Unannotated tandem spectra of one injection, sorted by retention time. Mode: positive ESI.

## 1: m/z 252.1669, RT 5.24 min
strong (>30%): 120.057 149.023
medium (5-30%): 59.049 163.075 105.033 194.941 152.046 190.852 121.061 211.927

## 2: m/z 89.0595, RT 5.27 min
strong (>30%): 56.965 61.029 72.044 70.065
medium (5-30%): 72.081 89.059

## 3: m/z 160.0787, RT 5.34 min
strong (>30%): 113.964
medium (5-30%): 97.969 118.032 75.026 72.937 141.958 92.053 133.065 56.942 127.979 96.961
weak (<5%): 55.935 128.950 136.042 117.070 74.042 117.935 90.948 135.945 101.060 131.974 74.953 89.940 114.965 107.950

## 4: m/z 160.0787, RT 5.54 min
strong (>30%): 113.964
medium (5-30%): 97.969 118.032 75.026 72.937 92.052 141.958 133.065 56.942 127.979 96.961
weak (<5%): 55.935 136.042 128.950 117.934 117.070 131.974 74.042 114.965 90.948 101.060 74.952 135.945

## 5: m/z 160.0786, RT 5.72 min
strong (>30%): 113.963
medium (5-30%): 118.032 97.969 75.026 72.937 92.052 133.065 141.958 56.942 127.979
weak (<5%): 136.042 96.961 128.950 55.934 74.042 117.935 90.947 117.070 101.060 89.940 74.953 95.085 93.036 114.965 117.960 119.957 70.958 131.974

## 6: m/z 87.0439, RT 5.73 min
strong (>30%): 56.965 87.044 70.065
medium (5-30%): 70.013 61.007
weak (<5%): 70.980 79.018 72.937 59.049 79.917 80.025

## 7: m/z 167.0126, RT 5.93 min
strong (>30%): 84.960
medium (5-30%): 73.065 105.963 149.023 142.966 126.972 111.021
weak (<5%): 124.956 149.045 125.986 108.961 85.945 59.049 105.033 126.956 143.967 107.085 125.964 93.070 113.940 121.101 84.937 140.951 125.096 103.956 109.065 139.075 149.132

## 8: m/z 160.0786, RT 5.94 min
strong (>30%): 113.963
medium (5-30%): 118.032 97.969 75.026 72.937 92.052 141.958 133.065 56.942 127.979 55.935
weak (<5%): 136.042 96.961 128.950 114.965 74.042 117.070 90.948 117.934 131.974 101.059 135.945 89.940 117.959 95.085

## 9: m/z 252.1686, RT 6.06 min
strong (>30%): 120.057 149.023
medium (5-30%): 121.060 105.033 59.049 194.940 150.026 163.075 152.047 191.088 210.934 225.094

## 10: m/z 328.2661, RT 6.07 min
strong (>30%): 98.984 75.026
medium (5-30%): 286.219 117.073
weak (<5%): 215.770 237.108 201.778 89.943

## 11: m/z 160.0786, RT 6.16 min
strong (>30%): 113.964 97.969
medium (5-30%): 118.032 75.026 92.052 72.937 141.958 133.065 56.942 128.951 74.042 127.979
weak (<5%): 96.961 136.042 55.935 117.070 117.935 90.948 135.945 89.940 114.965 95.085 131.974 117.960 93.036

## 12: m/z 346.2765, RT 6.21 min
strong (>30%): 75.026 286.219
medium (5-30%): 304.230 117.073 287.221 93.036 242.229 230.212
weak (<5%): 89.042 318.242 289.064 57.070 248.134 210.845 76.025 190.013 81.958 57.073

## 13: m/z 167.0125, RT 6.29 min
strong (>30%): 84.960
medium (5-30%): 105.963 73.065 149.023 111.020 149.045 126.972 124.956 142.966 125.986
weak (<5%): 59.049 105.033 108.961 107.085 103.955 85.945 125.964 113.940 89.060 121.101 149.952 126.956

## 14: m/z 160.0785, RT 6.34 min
strong (>30%): 113.964 118.032
medium (5-30%): 97.969 75.026 92.052 72.937 133.065 141.958 56.942 128.951
weak (<5%): 127.979 55.935 136.043 74.042 96.961 117.070 117.959 117.934 90.947 101.059 135.945 95.085 89.940 114.964 93.036

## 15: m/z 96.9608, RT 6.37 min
strong (>30%): 56.965
medium (5-30%): 79.054 61.007
weak (<5%): 60.014

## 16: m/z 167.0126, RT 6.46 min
strong (>30%): 84.960
medium (5-30%): 73.065 105.963 149.023 111.020 126.972 142.967 124.956
weak (<5%): 149.045 125.986 108.961 107.085 85.945 125.964 59.049 121.101 93.070 103.955 84.938 126.956 149.953 149.132 105.033 125.956 89.059

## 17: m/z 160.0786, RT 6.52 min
strong (>30%): 113.964 118.032
medium (5-30%): 75.026 97.969 92.052 72.937 133.065 141.958 56.942 96.961 128.951 136.042 127.979
weak (<5%): 74.042 55.935 117.935 117.071 117.959 101.060 93.036 131.974 107.950 160.078 135.946 95.085 114.965 89.940 90.947

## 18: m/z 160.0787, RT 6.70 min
strong (>30%): 113.964 118.032 75.026
medium (5-30%): 92.053 97.969 133.065 72.937 141.959 74.042 136.042 56.942 127.979 96.961
weak (<5%): 128.951 55.934 117.071 90.948 131.974 89.940 135.945 117.959 117.935 101.060 114.966

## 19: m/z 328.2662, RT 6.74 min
strong (>30%): 98.984 75.026
medium (5-30%): 286.217 117.073
weak (<5%): 218.865 246.860 126.913 270.948 123.155 130.880

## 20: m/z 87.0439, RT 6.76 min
strong (>30%): 56.965 87.044 70.065
medium (5-30%): 70.012 59.049

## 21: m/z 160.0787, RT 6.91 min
strong (>30%): 113.964 118.032 75.026
medium (5-30%): 92.052 97.969 133.065 72.937 141.958 136.042 74.042 127.979 56.942 55.935
weak (<5%): 128.951 96.961 117.070 101.059 117.959 117.935 160.078 95.085 131.974 89.042 114.091 74.953 93.037 89.940 135.945

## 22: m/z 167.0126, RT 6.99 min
strong (>30%): 84.960
medium (5-30%): 73.065 105.963 111.021 149.024 125.986 124.956 142.967
weak (<5%): 126.972 149.045 107.085 59.049 108.961 105.033 125.964 126.955 121.101 85.945 143.967 103.956 149.096 89.060 125.096 113.940 83.930 93.070 67.935 139.052

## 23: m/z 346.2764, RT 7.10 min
strong (>30%): 75.026 286.219
medium (5-30%): 304.229 117.073 93.036 242.229 287.221 89.041
weak (<5%): 230.212 217.990 98.984 76.029 77.005

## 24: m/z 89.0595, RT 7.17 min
strong (>30%): 61.029 72.044 70.065 56.965 72.081
medium (5-30%): 89.060

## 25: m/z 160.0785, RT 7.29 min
strong (>30%): 118.032 113.964 133.065 75.026 92.052
medium (5-30%): 136.042 97.969 74.042 72.937 141.959 56.942 143.049 55.934
weak (<5%): 93.036 105.070 127.979 96.961 128.951 95.085 160.078 117.071 101.060 117.959 117.935 131.049 119.032 131.974 135.945

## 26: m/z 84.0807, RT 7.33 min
strong (>30%): 84.081
medium (5-30%): 56.050

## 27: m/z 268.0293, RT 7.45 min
strong (>30%): 195.101 177.091
medium (5-30%): 98.984 107.049 244.195 224.056 64.095 87.951 114.147 54.000

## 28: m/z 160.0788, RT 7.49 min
strong (>30%): 118.032 113.963 75.026 92.052
medium (5-30%): 133.065 97.969 136.042 74.042 72.937 141.959 56.942 128.951 93.036
weak (<5%): 96.961 106.032 127.979 117.071 89.041 55.934 117.959 160.079 95.085 72.044 101.059 119.956 131.974 90.947 114.965

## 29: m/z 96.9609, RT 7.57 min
strong (>30%): 56.965 56.050
medium (5-30%): 79.054 67.054

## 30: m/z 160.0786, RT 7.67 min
strong (>30%): 118.032 113.964 75.026 92.052
medium (5-30%): 97.969 136.042 133.065 74.042 72.937 96.961 141.959 128.950 93.036 56.942 55.934
weak (<5%): 117.071 127.979 89.042 117.959 101.059 119.957 117.935 160.079 114.965 95.085 131.975 119.031 89.940

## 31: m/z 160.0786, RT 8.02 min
strong (>30%): 118.032 113.963 75.026 92.052
medium (5-30%): 136.042 97.969 133.065 74.042 72.937 141.958 55.935 56.942 119.030 93.037
weak (<5%): 117.071 127.979 128.950 96.961 117.934 117.959 160.079 89.041 90.947 93.052 135.945 101.059 89.939 95.085

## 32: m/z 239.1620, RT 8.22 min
strong (>30%): 105.033 163.075 59.049
medium (5-30%): 162.969 91.053
weak (<5%): 53.063

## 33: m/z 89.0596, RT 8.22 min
strong (>30%): 72.044 70.065 61.028 72.081 56.965
medium (5-30%): 89.060

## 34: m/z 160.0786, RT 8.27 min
strong (>30%): 118.032 113.964 75.026 92.052
medium (5-30%): 133.065 97.969 136.042 74.042 72.937 141.958 96.961 56.942 128.951 117.071 55.935
weak (<5%): 117.959 127.979 101.059 135.945 93.036 160.078 117.935 119.957 95.086 131.974 90.947 119.031 105.069

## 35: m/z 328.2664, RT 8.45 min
strong (>30%): 98.984 75.026
medium (5-30%): 286.218 117.073
weak (<5%): 242.746 93.036 242.233 106.962

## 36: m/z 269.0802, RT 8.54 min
strong (>30%): 269.080 195.102
medium (5-30%): 177.091 235.788

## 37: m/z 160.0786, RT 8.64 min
strong (>30%): 118.032 75.026 113.964 92.052
medium (5-30%): 133.065 97.969 136.042 74.042 72.937 117.959
weak (<5%): 141.959 95.086 119.957 96.961 117.935 160.078 76.933 128.951 55.934 56.942 101.060 117.070 135.946 92.878 89.041 72.045 80.968 83.116

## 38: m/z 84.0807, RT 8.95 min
strong (>30%): 84.081
medium (5-30%): 51.020

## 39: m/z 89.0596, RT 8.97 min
strong (>30%): 72.044 70.065
medium (5-30%): 72.080 89.060

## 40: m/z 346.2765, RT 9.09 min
strong (>30%): 75.026 286.219
medium (5-30%): 304.230 117.073 93.036 287.222
weak (<5%): 98.984 242.230 260.240 230.210 125.992 152.073 76.025

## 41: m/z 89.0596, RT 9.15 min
strong (>30%): 72.044 70.065
medium (5-30%): 61.029 72.081 89.059

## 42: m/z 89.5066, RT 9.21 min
strong (>30%): 72.044 56.965 72.081
medium (5-30%): 61.029

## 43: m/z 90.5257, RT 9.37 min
strong (>30%): 56.965 72.080
medium (5-30%): 65.039

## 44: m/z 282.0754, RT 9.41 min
strong (>30%): 107.049 282.076 133.064 187.111
medium (5-30%): 151.028 147.080 150.026 149.023 213.890 261.946 164.919 108.052 85.121 58.061

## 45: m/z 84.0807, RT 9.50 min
strong (>30%): 84.081 56.050

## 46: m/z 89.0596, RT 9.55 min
strong (>30%): 72.044 70.065
medium (5-30%): 72.081

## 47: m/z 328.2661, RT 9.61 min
strong (>30%): 98.984 75.026
medium (5-30%): 286.220
weak (<5%): 318.187 319.961 190.106 93.037 102.934 55.929

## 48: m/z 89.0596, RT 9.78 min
strong (>30%): 72.044 70.065
medium (5-30%): 72.081 89.060

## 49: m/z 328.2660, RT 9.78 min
strong (>30%): 98.984 75.026
medium (5-30%): 286.219
weak (<5%): 142.117

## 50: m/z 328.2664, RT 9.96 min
strong (>30%): 75.026 98.984
medium (5-30%): 286.220 117.073 93.036
weak (<5%): 89.041 325.755 121.918 223.869 76.075 55.934

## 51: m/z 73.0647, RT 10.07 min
strong (>30%): 73.065
medium (5-30%): 60.939

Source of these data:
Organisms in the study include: Aspergillaceae sp., Meruliaceae sp.
MS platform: Q Exactive Plus
Sample: method: reverse phase LC-MS/MS, Q Exactive Plus; extract: ethanol swab extract; material: surface swab of wetted wood coupon (microbial growth)
Data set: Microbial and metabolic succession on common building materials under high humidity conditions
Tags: metabolomics, built environment, wood
